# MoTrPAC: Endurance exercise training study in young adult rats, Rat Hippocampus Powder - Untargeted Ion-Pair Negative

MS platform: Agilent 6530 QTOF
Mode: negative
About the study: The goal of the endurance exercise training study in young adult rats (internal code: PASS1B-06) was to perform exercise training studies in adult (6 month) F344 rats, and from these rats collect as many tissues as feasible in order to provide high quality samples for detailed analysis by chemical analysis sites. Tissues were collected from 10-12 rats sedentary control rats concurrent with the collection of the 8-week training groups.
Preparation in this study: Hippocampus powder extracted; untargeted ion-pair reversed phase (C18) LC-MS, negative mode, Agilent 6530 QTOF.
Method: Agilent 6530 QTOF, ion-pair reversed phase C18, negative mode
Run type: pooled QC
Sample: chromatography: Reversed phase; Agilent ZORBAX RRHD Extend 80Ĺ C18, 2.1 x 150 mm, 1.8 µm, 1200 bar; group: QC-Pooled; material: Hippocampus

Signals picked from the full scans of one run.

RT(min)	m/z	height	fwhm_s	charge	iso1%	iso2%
14.81	629.248	1.2e3	5	-	-	-
14.81	1144.018	1.1e3	9	-	-	-
14.81	1023.400	1.0e3	6	-	-	-
14.81	1084.017	9.0e2	8	-	-	-
14.81	807.478	8.9e2	4	-	-	-
14.83	494.333	3.3e3	19	-	-	-
14.83	616.251	3.3e3	5	1	27	-
14.83	494.297	2.6e3	23	-	-	-
14.83	651.376	2.1e3	6	1	56	-
14.83	779.212	2.1e3	4	-	-	-
14.83	533.288	1.9e3	9	-	-	-
14.83	607.283	1.3e3	4	-	-	-
14.83	883.618	1.1e3	17	-	-	-
14.83	674.363	1.0e3	4	-	-	-
14.83	949.164	1.0e3	4	-	-	-
14.83	836.050	9.1e2	5	-	-	-
14.83	786.204	8.8e2	9	-	-	-
14.84	552.332	3.8e3	7	-	-	-
14.84	658.417	3.5e3	5	1	39	-
14.84	730.620	3.0e3	19	-	-	-
14.84	557.384	2.8e3	7	1	40	-
14.84	571.292	2.7e3	6	-	-	-
14.84	526.287	2.0e3	4	-	-	-
14.84	489.190	2.0e3	5	-	-	-
14.84	843.311	2.0e3	6	-	-	-
14.84	864.187	1.8e3	4	-	-	-
14.84	738.281	1.7e3	7	-	-	-
14.84	491.326	1.5e3	19	-	-	-
14.84	666.096	1.4e3	4	-	-	-
14.84	857.463	1.3e3	4	-	-	-
14.84	613.275	1.3e3	8	-	-	-
14.84	592.253	1.3e3	8	-	-	-
14.84	727.643	1.2e3	13	-	-	-
14.84	574.167	1.1e3	5	-	-	-
14.84	728.646	1.1e3	11	-	-	-
14.84	1013.267	1.1e3	5	-	-	-
14.84	892.515	1.1e3	4	-	-	-
14.84	669.297	1.0e3	7	-	-	-
14.84	823.255	8.9e2	6	-	-	-
14.86	501.282	3.9e3	4	-	-	-
